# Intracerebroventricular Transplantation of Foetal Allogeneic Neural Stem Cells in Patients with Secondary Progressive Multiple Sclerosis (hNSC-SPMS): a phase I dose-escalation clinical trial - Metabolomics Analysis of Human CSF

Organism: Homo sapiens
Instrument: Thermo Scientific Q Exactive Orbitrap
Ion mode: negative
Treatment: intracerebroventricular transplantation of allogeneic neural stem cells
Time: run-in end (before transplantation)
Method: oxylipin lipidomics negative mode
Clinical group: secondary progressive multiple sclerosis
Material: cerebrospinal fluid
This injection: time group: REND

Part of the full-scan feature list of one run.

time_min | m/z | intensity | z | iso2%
0.80 | 353.8582 | 1.7e5 | - | -
0.80 | 526.7737 | 1.0e5 | - | -
0.80 | 523.7111 | 8.7e4 | - | -
0.80 | 465.7525 | 7.8e4 | - | -
0.80 | 586.7294 | 7.5e4 | - | -
0.80 | 338.7149 | 6.2e4 | - | -
0.80 | 528.7705 | 6.0e4 | - | -
0.80 | 453.7840 | 6.0e4 | - | -
0.80 | 378.7010 | 6.0e4 | - | -
0.80 | 346.7276 | 5.7e4 | - | -
0.80 | 186.9773 | 5.5e4 | - | -
0.80 | 469.7465 | 5.4e4 | - | -
0.80 | 498.6116 | 5.3e4 | - | -
0.80 | 159.8441 | 4.8e4 | - | -
0.80 | 259.8947 | 4.8e4 | - | -
0.80 | 142.8747 | 4.7e4 | - | -
0.80 | 470.8117 | 4.5e4 | - | -
0.80 | 529.7023 | 4.1e4 | - | -
0.80 | 202.8275 | 4.0e4 | - | -
0.80 | 330.8010 | 3.9e4 | - | -
0.80 | 148.8902 | 3.7e4 | - | -
0.80 | 269.2603 | 3.2e4 | - | -
0.80 | 196.0959 | 2.7e5 | - | -
0.80 | 197.5204 | 1.6e5 | - | -
0.80 | 200.0986 | 1.6e5 | - | -
0.80 | 195.5278 | 1.3e5 | - | -
0.80 | 408.8593 | 1.2e5 | - | -
0.80 | 171.0056 | 1.2e5 | - | -
0.80 | 168.8312 | 1.1e5 | - | -
0.80 | 525.7080 | 1.0e5 | - | -
0.80 | 468.8148 | 1.0e5 | - | -
0.80 | 467.7495 | 8.1e4 | - | -
0.80 | 584.7323 | 8.1e4 | - | -
0.80 | 644.6882 | 7.5e4 | - | -
0.80 | 199.5130 | 7.5e4 | - | -
0.80 | 524.7765 | 7.2e4 | - | -
0.80 | 292.8274 | 7.1e4 | - | -
0.80 | 455.7809 | 6.6e4 | - | -
0.80 | 319.8785 | 5.9e4 | - | -
0.80 | 340.7117 | 5.5e4 | - | -
0.80 | 582.7351 | 5.0e4 | - | -
0.80 | 457.7776 | 4.7e4 | - | -
0.80 | 502.0881 | 4.2e4 | - | -
0.80 | 409.7909 | 4.1e4 | - | -
0.80 | 156.9147 | 3.7e4 | - | -
0.80 | 410.7428 | 3.4e4 | - | -
0.80 | 280.8267 | 3.4e4 | - | -
0.81 | 328.9189 | 2.3e5 | - | -
0.81 | 410.8563 | 1.5e5 | - | -
0.81 | 330.9159 | 1.4e5 | - | -
0.81 | 147.9371 | 1.4e5 | - | -
0.81 | 315.8587 | 1.2e5 | - | -
0.81 | 350.9008 | 1.1e5 | - | -
0.81 | 182.9063 | 9.7e4 | - | -
0.81 | 277.9124 | 9.7e4 | - | -
0.81 | 466.8178 | 9.5e4 | - | -
0.81 | 337.8667 | 8.7e4 | - | -
0.81 | 352.8977 | 8.6e4 | - | -
0.81 | 297.9184 | 7.8e4 | - | -
0.81 | 184.9033 | 7.6e4 | - | -
0.81 | 294.8243 | 7.6e4 | - | -
0.81 | 388.8744 | 7.3e4 | - | -
0.81 | 234.8686 | 7.2e4 | - | -
0.81 | 317.8556 | 7.2e4 | - | -
0.81 | 397.8218 | 6.4e4 | - | -
0.81 | 207.9226 | 6.3e4 | - | -
0.81 | 352.7827 | 6.2e4 | - | -
0.81 | 359.8487 | 5.2e4 | - | -
0.81 | 140.0106 | 5.0e4 | - | -
0.81 | 373.8173 | 4.9e4 | - | -
0.81 | 149.9343 | 4.9e4 | - | -
0.81 | 350.7860 | 4.7e4 | - | -
0.81 | 236.8655 | 4.7e4 | - | -
0.81 | 375.8141 | 4.6e4 | - | -
0.81 | 163.0545 | 3.9e4 | - | -
0.81 | 339.7130 | 3.8e4 | - | -
0.81 | 361.8456 | 3.1e4 | - | -
0.81 | 354.7804 | 3.0e4 | - | -
0.82 | 197.5159 | 2.1e5 | - | -
0.82 | 166.8349 | 1.9e5 | - | -
0.82 | 351.8612 | 1.8e5 | - | -
0.82 | 195.5234 | 1.7e5 | - | -
0.82 | 199.5088 | 1.0e5 | - | -
0.82 | 154.9176 | 1.0e5 | - | -
0.82 | 395.8249 | 8.9e4 | - | -
0.82 | 339.8632 | 4.2e4 | - | -
0.82 | 238.8913 | 3.6e4 | - | -
0.82 | 295.8734 | 2.5e4 | - | -
0.82 | 209.8333 | 1.2e5 | - | -
0.82 | 181.8381 | 1.2e5 | - | -
0.82 | 386.8775 | 7.7e4 | - | -
0.82 | 251.8634 | 6.7e4 | - | -
0.82 | 217.8653 | 5.3e4 | - | -
0.82 | 355.8552 | 5.2e4 | - | -
0.82 | 212.8861 | 4.9e4 | - | -
0.82 | 143.8640 | 4.6e4 | - | -
0.82 | 214.8834 | 3.3e4 | - | -
0.82 | 257.8369 | 2.7e4 | - | -
0.83 | 275.9574 | 8.5e4 | - | -
0.83 | 253.8605 | 6.8e4 | - | -
0.83 | 141.8669 | 6.3e4 | - | -
0.83 | 218.8524 | 5.4e4 | - | -
0.83 | 216.8551 | 5.4e4 | - | -
0.83 | 169.8334 | 4.6e4 | - | -
0.83 | 259.8161 | 4.6e4 | - | -
0.83 | 341.7102 | 3.6e4 | - | -
0.83 | 176.8580 | 2.6e4 | - | -
0.83 | 187.8906 | 2.3e4 | - | -
0.83 | 178.8967 | 2.3e4 | - | -
0.83 | 237.9149 | 9.7e4 | - | -
0.83 | 161.8747 | 6.0e4 | - | -
0.83 | 185.8936 | 3.7e4 | - | -
0.83 | 228.9645 | 3.4e4 | - | -
0.83 | 176.8834 | 2.6e4 | - | -
0.83 | 126.8724 | 2.5e4 | - | -
0.84 | 161.8488 | 1.5e5 | - | -
0.84 | 163.8457 | 1.4e5 | - | -
0.84 | 159.8776 | 8.9e4 | - | -
0.84 | 165.8429 | 4.2e4 | - | -
0.84 | 198.8888 | 3.6e4 | - | -
0.84 | 199.1334 | 2.8e4 | - | -
0.84 | 144.8717 | 2.5e4 | - | -
0.84 | 213.1490 | 2.4e4 | - | -
0.84 | 203.8438 | 2.1e4 | - | -
0.84 | 221.8421 | 5.7e4 | - | -
0.84 | 100.9979 | 3.7e4 | - | -
0.84 | 288.8587 | 2.9e4 | - | -
0.84 | 299.0438 | 2.3e4 | - | -
0.85 | 129.8660 | 1.0e5 | - | -
0.85 | 123.8766 | 5.5e4 | - | -
0.85 | 128.8768 | 3.9e4 | - | -
0.85 | 218.8737 | 3.3e4 | - | -
0.85 | 220.8708 | 3.2e4 | - | -
0.85 | 286.8616 | 2.8e4 | - | -
0.85 | 158.8921 | 2.3e4 | - | -
0.85 | 243.7902 | 2.1e4 | - | -
0.86 | 159.8591 | 6.3e4 | - | -
0.86 | 126.8797 | 4.9e4 | - | -
0.86 | 199.8729 | 4.3e4 | - | -
0.86 | 221.8340 | 3.9e4 | - | -
0.86 | 585.9810 | 3.5e4 | - | -
0.86 | 201.8698 | 3.1e4 | - | -
0.86 | 623.9548 | 2.7e4 | - | -
0.86 | 223.8310 | 2.5e4 | - | -
0.86 | 241.0388 | 2.0e4 | - | -
0.86 | 132.9663 | 9.4e4 | - | -
0.86 | 341.9292 | 3.2e4 | - | -
0.88 | 215.8862 | 2.5e5 | - | -
0.88 | 333.9634 | 2.4e5 | - | -
0.88 | 151.0252 | 2.3e5 | - | -
0.88 | 199.9408 | 2.3e5 | - | -
0.88 | 180.0660 | 2.0e5 | - | -
0.88 | 375.0261 | 1.9e5 | - | -
0.88 | 173.0086 | 1.7e5 | - | -
0.88 | 119.0337 | 1.6e5 | - | -
0.88 | 240.0493 | 1.5e5 | - | -
0.88 | 103.9189 | 1.4e5 | - | -
0.88 | 243.0622 | 1.4e5 | - | -
0.88 | 267.0737 | 1.4e5 | - | -
0.88 | 365.1356 | 1.4e5 | - | -
0.88 | 409.0105 | 1.3e5 | - | -
0.88 | 187.0217 | 1.2e5 | - | -
0.88 | 187.9773 | 1.2e5 | - | -
0.88 | 279.0393 | 1.1e5 | - | -
0.88 | 133.0494 | 9.8e4 | - | -
0.88 | 124.8900 | 9.4e4 | - | -
0.88 | 160.0607 | 8.4e4 | - | -
0.88 | 457.9406 | 7.9e4 | - | -
0.88 | 289.9734 | 7.1e4 | - | -
0.88 | 263.0088 | 6.7e4 | - | -
0.88 | 479.9226 | 6.7e4 | - | -
0.88 | 435.9585 | 5.5e4 | - | -
0.88 | 117.0179 | 5.3e4 | - | -
0.88 | 311.9554 | 4.2e4 | - | -
0.88 | 467.9588 | 4.0e4 | - | -
0.88 | 217.9516 | 4.0e4 | - | -
0.88 | 116.0341 | 3.4e4 | - | -
0.88 | 169.8986 | 3.4e4 | - | -
0.88 | 332.9608 | 3.0e4 | - | -
0.88 | 382.1008 | 2.7e5 | 1 | -
0.88 | 178.9197 | 2.5e5 | - | -
0.88 | 202.0718 | 2.3e5 | - | -
0.88 | 130.0863 | 2.3e5 | - | -
0.88 | 130.0499 | 1.8e5 | - | -
0.88 | 185.9934 | 1.8e5 | - | -
0.88 | 132.8668 | 1.7e5 | - | -
0.88 | 245.9832 | 1.7e5 | - | -
0.88 | 413.9039 | 1.7e5 | - | -
0.88 | 551.1484 | 1.3e5 | 1 | -
0.88 | 123.9009 | 1.2e5 | - | -
0.88 | 203.0138 | 1.2e5 | - | -
0.88 | 213.0014 | 1.0e5 | - | -
0.88 | 205.0349 | 9.6e4 | - | -
0.88 | 276.0856 | 9.3e4 | - | -
0.88 | 134.8640 | 9.2e4 | - | -
0.88 | 243.9681 | 9.1e4 | - | -
0.88 | 261.0414 | 9.1e4 | - | -
0.88 | 171.9461 | 8.9e4 | - | -
0.88 | 227.9047 | 8.4e4 | - | -
0.88 | 218.1033 | 8.4e4 | - | -
0.88 | 208.9829 | 8.3e4 | - | -
0.88 | 252.9799 | 8.2e4 | - | -
0.88 | 242.0671 | 8.1e4 | - | -
0.88 | 335.9608 | 7.8e4 | - | -
0.88 | 180.9168 | 7.7e4 | - | -
0.88 | 258.9968 | 7.5e4 | - | -
0.88 | 257.0760 | 7.2e4 | - | -
0.88 | 325.0157 | 7.0e4 | - | -
0.88 | 217.8836 | 7.0e4 | - | -
0.88 | 269.9421 | 6.9e4 | - | -
0.88 | 313.0528 | 6.9e4 | - | -
0.88 | 260.0777 | 6.8e4 | - | -
0.88 | 383.0243 | 6.7e4 | - | -
0.88 | 235.9736 | 6.7e4 | - | -
0.88 | 347.9787 | 6.7e4 | - | -
0.88 | 292.9428 | 6.5e4 | - | -
0.88 | 466.9692 | 6.4e4 | - | -
0.88 | 173.0458 | 6.2e4 | - | -
0.88 | 230.0128 | 6.1e4 | - | -
0.88 | 271.9398 | 6.0e4 | - | -
0.88 | 371.0106 | 5.9e4 | - | -
0.88 | 258.9584 | 5.8e4 | - | -
0.88 | 142.0500 | 5.6e4 | - | -
0.88 | 136.8622 | 5.5e4 | - | -
0.88 | 282.0598 | 5.3e4 | - | -
0.88 | 144.0657 | 5.2e4 | - | -
0.88 | 229.9018 | 5.1e4 | - | -
0.88 | 155.0453 | 5.0e4 | - | -
0.88 | 415.9007 | 4.8e4 | - | -
0.88 | 187.9904 | 4.8e4 | - | -
0.88 | 224.0537 | 4.0e4 | - | -
0.88 | 247.0437 | 4.0e4 | - | -
0.88 | 257.9000 | 3.9e4 | - | -
0.88 | 250.9755 | 3.9e4 | - | -
0.88 | 143.9505 | 3.8e4 | - | -
0.88 | 148.9668 | 3.7e4 | - | -
0.88 | 155.9506 | 3.7e4 | - | -
0.88 | 440.0592 | 3.5e4 | - | -
0.88 | 286.9346 | 3.2e4 | - | -
0.88 | 510.8518 | 3.0e4 | - | -
0.88 | 166.9484 | 2.7e4 | - | -
0.88 | 537.8813 | 2.7e4 | - | -
0.89 | 229.0691 | 1.9e5 | - | -
0.89 | 181.9180 | 1.7e5 | - | -
0.89 | 162.9950 | 1.3e5 | - | -
0.89 | 369.9607 | 1.1e5 | - | -
0.89 | 222.0301 | 9.1e4 | - | -
0.89 | 316.9558 | 7.7e4 | - | -
0.89 | 178.0615 | 7.2e4 | - | -
0.89 | 113.0344 | 7.1e4 | - | -
0.89 | 183.9152 | 7.0e4 | - | -
0.89 | 177.0220 | 6.6e4 | - | -
0.89 | 204.9412 | 6.5e4 | - | -
0.89 | 251.8638 | 5.9e4 | - | -
0.89 | 322.8563 | 5.7e4 | - | -
0.89 | 253.8608 | 5.6e4 | - | -
0.89 | 326.9842 | 5.6e4 | - | -
0.89 | 104.9267 | 5.4e4 | - | -
0.89 | 471.8626 | 5.2e4 | - | -
0.89 | 110.0235 | 4.2e4 | - | -
0.89 | 264.8976 | 4.2e4 | - | -
0.89 | 320.8593 | 4.0e4 | - | -
0.89 | 206.9384 | 3.9e4 | - | -
0.89 | 217.8950 | 3.3e4 | - | -
0.89 | 262.9005 | 3.2e4 | - | -
0.89 | 473.8596 | 3.0e4 | - | -
0.89 | 129.0294 | 3.0e4 | - | -
0.89 | 139.0158 | 2.9e4 | - | -
0.89 | 330.8882 | 2.7e4 | - | -
0.90 | 171.0267 | 1.8e5 | - | -
0.90 | 154.9273 | 9.8e4 | - | -
0.90 | 208.9531 | 8.5e4 | - | -
0.90 | 232.0591 | 8.1e4 | - | -
0.90 | 180.9202 | 7.2e4 | - | -
0.90 | 192.9355 | 6.0e4 | - | -
0.90 | 125.8913 | 5.0e4 | - | -
0.90 | 145.9662 | 5.0e4 | - | -
0.90 | 423.9328 | 4.9e4 | - | -
0.90 | 120.8984 | 4.8e4 | - | -
0.90 | 195.9338 | 4.4e4 | - | -
0.90 | 188.0457 | 4.2e4 | - | -
0.90 | 134.0461 | 3.9e4 | - | -
0.90 | 121.8963 | 3.8e4 | - | -
0.90 | 332.8851 | 3.3e4 | - | -
0.90 | 427.9196 | 3.2e4 | - | -
0.90 | 151.0503 | 1.4e5 | - | -
0.90 | 227.0535 | 8.9e4 | - | -
0.90 | 198.9243 | 5.8e4 | - | -
0.90 | 151.0611 | 4.6e4 | - | -
0.90 | 207.0884 | 4.5e4 | - | -
0.90 | 210.9503 | 3.8e4 | - | -
0.90 | 272.9294 | 3.6e4 | - | -
0.90 | 360.9744 | 2.9e4 | - | -
0.91 | 127.0501 | 1.6e5 | - | -
0.91 | 175.0137 | 8.7e4 | - | -
0.91 | 146.0350 | 6.9e4 | - | -
0.91 | 182.9163 | 3.6e4 | - | -
0.91 | 350.9455 | 3.3e4 | - | -
0.91 | 124.8934 | 2.6e4 | - | -
0.92 | 107.0238 | 1.2e5 | - | -
0.92 | 172.9980 | 1.0e5 | - | -
0.92 | 172.0972 | 6.3e4 | - | -
0.92 | 174.9950 | 3.9e4 | - | -
0.92 | 292.9870 | 3.5e4 | - | -
0.92 | 204.0775 | 3.5e4 | - | -
0.92 | 183.0667 | 3.5e4 | - | -
0.92 | 163.0506 | 3.4e4 | - | -
0.92 | 220.8709 | 2.6e4 | - | -
0.92 | 340.9166 | 2.4e4 | - | -
0.92 | 136.0506 | 2.7e5 | - | -
0.92 | 134.0349 | 2.5e5 | - | -
0.92 | 163.0617 | 1.9e5 | - | -
0.92 | 121.0395 | 1.7e5 | - | -
0.92 | 134.8936 | 1.6e5 | - | -
0.92 | 133.0396 | 1.6e5 | - | -
0.92 | 175.0619 | 1.3e5 | - | -
0.92 | 157.0512 | 1.2e5 | - | -
0.92 | 139.0503 | 1.1e5 | - | -
0.92 | 133.0510 | 1.1e5 | - | -
0.92 | 119.0239 | 9.9e4 | - | -
0.92 | 166.0614 | 9.7e4 | - | -
0.92 | 187.0619 | 8.7e4 | - | -
0.92 | 177.0774 | 8.5e4 | - | -
0.92 | 174.0665 | 8.5e4 | - | -
0.92 | 149.0460 | 8.1e4 | - | -
0.92 | 201.0774 | 7.5e4 | - | -
0.92 | 128.8703 | 7.0e4 | - | -
0.92 | 108.0190 | 6.8e4 | - | -
0.92 | 193.0726 | 4.9e4 | - | -
0.92 | 141.0296 | 4.7e4 | - | -
0.92 | 150.0300 | 4.7e4 | - | -
0.92 | 154.8976 | 4.6e4 | - | -
0.92 | 156.0558 | 4.5e4 | - | -
0.92 | 183.0268 | 4.3e4 | - | -
0.92 | 149.0347 | 4.2e4 | - | -
0.92 | 137.0458 | 3.7e4 | - | -
0.92 | 176.0459 | 3.7e4 | - | -
0.92 | 214.0732 | 3.7e4 | - | -
0.92 | 190.0729 | 3.6e4 | - | -
0.92 | 196.0723 | 3.3e4 | - | -
0.92 | 203.0567 | 3.2e4 | - | -
0.92 | 135.0190 | 3.0e4 | - | -
0.92 | 246.1000 | 2.5e4 | - | -
0.92 | 184.0622 | 2.4e4 | - | -
0.92 | 128.8803 | 2.3e4 | - | -
0.92 | 131.0432 | 2.2e4 | - | -
0.93 | 125.0345 | 1.7e5 | - | -
0.93 | 145.0512 | 1.6e5 | - | -
0.93 | 160.0508 | 1.1e5 | - | -
0.93 | 152.0456 | 8.6e4 | - | -
0.93 | 116.0242 | 7.9e4 | - | -
0.93 | 191.0567 | 5.1e4 | - | -
0.93 | 172.0622 | 4.6e4 | - | -
0.93 | 158.0352 | 3.4e4 | - | -
0.93 | 228.9028 | 2.9e4 | - | -
0.94 | 122.0348 | 2.3e5 | - | -
0.94 | 110.0347 | 1.3e5 | - | -
0.94 | 171.0668 | 1.1e5 | - | -
0.94 | 137.0346 | 1.1e5 | - | -
0.94 | 118.0399 | 9.9e4 | - | -
0.94 | 140.0455 | 9.0e4 | - | -
0.94 | 111.0187 | 7.6e4 | - | -
0.94 | 112.0391 | 5.9e4 | - | -
0.94 | 129.8782 | 5.1e4 | - | -
0.94 | 207.8364 | 5.1e4 | - | -
0.94 | 104.9526 | 5.0e4 | - | -
0.94 | 130.8674 | 4.2e4 | - | -
0.94 | 138.0298 | 4.1e4 | - | -
0.94 | 231.0883 | 3.8e4 | - | -
0.94 | 173.8683 | 3.8e4 | - | -
0.94 | 142.9952 | 3.7e4 | - | -
0.94 | 217.0725 | 3.5e4 | - | -
0.94 | 129.8698 | 3.2e4 | - | -
0.94 | 200.0935 | 2.9e4 | - | -
0.94 | 204.0891 | 2.8e4 | - | -
0.94 | 148.0507 | 2.9e5 | 1 | -
0.94 | 124.0505 | 1.9e5 | - | -
0.94 | 162.0664 | 1.3e5 | - | -
0.94 | 189.0776 | 1.0e5 | - | -
0.94 | 127.8725 | 6.1e4 | - | -
0.94 | 123.0188 | 5.2e4 | - | -
0.94 | 205.0727 | 5.1e4 | - | -
0.94 | 205.8394 | 5.1e4 | - | -
0.94 | 216.0889 | 4.7e4 | - | -
0.94 | 126.0298 | 4.6e4 | - | -
0.94 | 142.0401 | 4.4e4 | - | -
0.94 | 170.8701 | 4.2e4 | - | -
0.94 | 172.0509 | 4.1e4 | - | -
0.94 | 114.0184 | 3.9e4 | - | -
0.94 | 190.0617 | 3.9e4 | - | -
0.94 | 112.0504 | 3.8e4 | - | -
0.94 | 228.0890 | 3.5e4 | - | -
0.94 | 199.0620 | 3.5e4 | - | -
0.94 | 213.0775 | 3.0e4 | - | -
0.94 | 188.0572 | 2.6e4 | - | -
0.95 | 161.9612 | 1.2e5 | - | -
0.95 | 102.9555 | 1.1e5 | - | -
0.95 | 181.0501 | 1.1e5 | - | -
0.95 | 154.0613 | 8.9e4 | - | -
0.95 | 164.0458 | 7.8e4 | - | -
